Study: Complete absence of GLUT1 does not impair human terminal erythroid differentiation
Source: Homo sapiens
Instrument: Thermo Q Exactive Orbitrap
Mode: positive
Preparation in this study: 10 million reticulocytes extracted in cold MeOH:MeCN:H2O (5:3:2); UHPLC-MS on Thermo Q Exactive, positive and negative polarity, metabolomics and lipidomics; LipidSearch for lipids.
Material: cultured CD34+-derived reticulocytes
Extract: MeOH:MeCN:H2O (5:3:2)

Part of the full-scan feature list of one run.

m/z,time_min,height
172.1695,0.04,6.9e3
113.9407,0.05,7.3e3
182.1175,0.08,8.1e3
84.0896,0.08,6.9e3
301.4738,0.09,1.1e4
97.0099,0.09,9.0e3
193.1225,0.09,8.4e3
181.1221,0.09,7.5e3
123.9645,0.10,6.7e3
356.0690,0.11,9.1e3
703.2133,0.13,8.5e3
596.1363,0.13,8.3e3
193.1586,0.13,8.0e3
152.0706,0.13,7.0e3
817.1907,0.14,7.4e3
142.0975,0.14,9.5e3
154.0974,0.14,9.1e3
155.0814,0.14,7.5e3
91.0575,0.15,9.5e3
127.0503,0.15,7.7e3
86.0846,0.17,8.6e3
229.1797,0.17,8.0e3
133.0973,0.17,7.8e3
79.0550,0.17,7.6e3
112.0397,0.18,7.5e3
86.0801,0.18,7.1e3
122.0603,0.18,7.1e3
211.1328,0.18,6.8e3
128.9631,0.18,6.6e3
126.0664,0.20,7.4e3
90.0090,0.20,1.7e4
508.1882,0.20,8.7e3
88.1128,0.20,8.5e3
269.2473,0.20,7.9e3
106.0503,0.20,7.4e3
97.0096,0.21,1.2e4
124.0587,0.21,7.0e3
167.9984,0.21,6.7e3
183.9887,0.22,9.1e3
97.9919,0.23,7.2e3
142.9386,0.24,1.0e4
429.0883,0.24,8.9e3
115.0392,0.24,8.2e3
113.0907,0.24,8.2e3
596.1365,0.24,7.2e3
86.5063,0.25,7.6e3
103.0395,0.25,7.3e3
77.0019,0.26,8.2e3
313.2732,0.26,6.8e3
146.0270,0.26,7.4e3
149.9528,0.27,1.0e4
129.0523,0.27,9.7e3
113.0350,0.27,8.8e3
280.9606,0.27,8.5e3
146.9803,0.27,8.4e3
159.9457,0.27,8.2e3
135.0029,0.27,8.0e3
127.9722,0.27,7.4e3
195.1014,0.28,1.3e4
97.0091,0.28,1.1e4
122.0604,0.28,8.1e3
183.9619,0.29,6.9e3
162.0761,0.29,6.7e3
301.4738,0.30,9.9e3
221.0843,0.30,8.4e3
137.0596,0.30,7.9e3
146.0811,0.30,7.5e3
704.2103,0.30,6.9e3
181.1223,0.31,1.1e4
166.9430,0.31,7.1e3
629.1945,0.32,8.6e3
135.0806,0.32,7.8e3
630.1916,0.32,7.2e3
81.0151,0.32,6.8e3
178.0354,0.32,6.1e3
79.9974,0.33,7.6e3
173.1172,0.33,6.5e3
119.0858,0.34,8.3e3
91.0570,0.34,7.6e3
97.0099,0.35,1.1e4
313.2734,0.35,8.3e3
127.0502,0.36,7.1e3
106.0503,0.36,5.9e3
152.0473,0.36,5.9e3
195.1013,0.37,1.3e4
74.0690,0.37,8.7e3
128.9632,0.37,5.8e3
91.0508,0.38,6.8e3
91.0282,0.38,6.8e3
253.2159,0.39,6.0e3
142.1223,0.39,6.9e3
178.0354,0.40,7.3e3
184.9692,0.40,7.2e3
99.0141,0.42,5.1e4
81.0151,0.43,7.7e3
97.9919,0.43,7.5e3
179.1068,0.43,7.4e3
155.9670,0.43,7.2e3
195.1012,0.45,1.6e4
146.0271,0.45,8.2e3
114.9565,0.45,7.5e3
165.0911,0.45,7.4e3
129.9541,0.45,7.2e3
129.0547,0.45,7.0e3
116.9623,0.45,6.9e3
90.0090,0.46,1.3e4
238.1071,0.46,1.0e4
110.5221,0.46,1.0e4
229.1797,0.46,9.7e3
150.0445,0.46,9.6e3
508.1879,0.46,8.3e3
556.1724,0.46,6.8e3
99.0142,0.46,4.6e4
123.0407,0.46,8.9e3
100.0874,0.46,8.0e3
172.1695,0.46,7.6e3
324.2165,0.46,7.5e3
173.1171,0.46,7.3e3
164.9299,0.46,6.3e3
80.9486,0.47,1.7e4
79.0550,0.47,9.0e3
226.9544,0.48,9.9e3
596.1363,0.48,9.1e3
611.1847,0.48,9.0e3
146.0811,0.48,7.7e3
142.0863,0.48,7.5e3
103.0395,0.48,6.9e3
684.2019,0.49,9.8e3
142.9910,0.49,8.9e3
704.2111,0.49,7.2e3
182.1175,0.50,7.5e3
117.0912,0.50,7.1e3
480.1565,0.50,6.7e3
295.1177,0.51,4.2e4
87.5064,0.51,1.3e4
141.0658,0.52,9.4e3
111.1172,0.52,8.0e3
329.0952,0.52,3.2e4
187.1340,0.52,8.3e3
292.1108,0.53,2.0e4
277.1464,0.53,1.6e4
668.1759,0.53,1.0e4
293.1185,0.53,8.1e4
303.1474,0.53,7.0e4
256.1340,0.53,4.7e4
88.5097,0.53,3.3e4
90.0090,0.53,3.3e4
114.6256,0.53,3.2e4
301.1900,0.53,1.9e4
351.0770,0.53,1.6e4
273.3008,0.54,1.6e5
83.0376,0.54,1.2e5
71.5297,0.54,5.5e4
137.1541,0.54,5.1e4
320.3015,0.54,3.4e4
287.1749,0.54,3.0e4
300.2754,0.54,2.6e4
331.2837,0.54,2.3e4
195.1016,0.54,2.1e4
186.1963,0.55,2.3e5
90.5076,0.55,1.4e5
65.0739,0.55,1.3e5
75.0925,0.55,1.3e5
176.0916,0.55,1.2e5
115.9643,0.55,1.0e5
205.4377,0.55,8.3e4
261.1687,0.55,7.5e4
81.5213,0.55,7.3e4
91.5053,0.55,5.7e4
291.6393,0.55,5.7e4
68.9943,0.55,4.8e4
300.6448,0.55,4.3e4
128.5710,0.55,4.1e4
102.6142,0.55,3.8e4
103.1234,0.55,3.6e4
101.1078,0.55,3.4e4
200.7660,0.55,2.2e4
78.0815,0.55,2.1e5
307.6526,0.55,2.0e5
70.0660,0.55,2.0e5
243.6495,0.55,1.3e5
98.0969,0.55,1.1e5
94.5459,0.55,1.1e5
80.0886,0.55,1.1e5
385.1776,0.55,9.5e4
188.2119,0.55,9.1e4
89.1079,0.55,8.5e4
146.0292,0.55,7.3e4
86.0971,0.55,6.4e4
229.0986,0.55,5.6e4
155.1541,0.55,5.5e4
234.1810,0.55,5.1e4
119.9878,0.55,4.6e4
113.1094,0.55,3.5e4
179.9810,0.55,3.4e4
308.1333,0.55,3.3e4
187.6232,0.55,2.9e4
204.0976,0.55,2.8e4
169.1698,0.55,2.8e4
308.0908,0.55,2.8e4
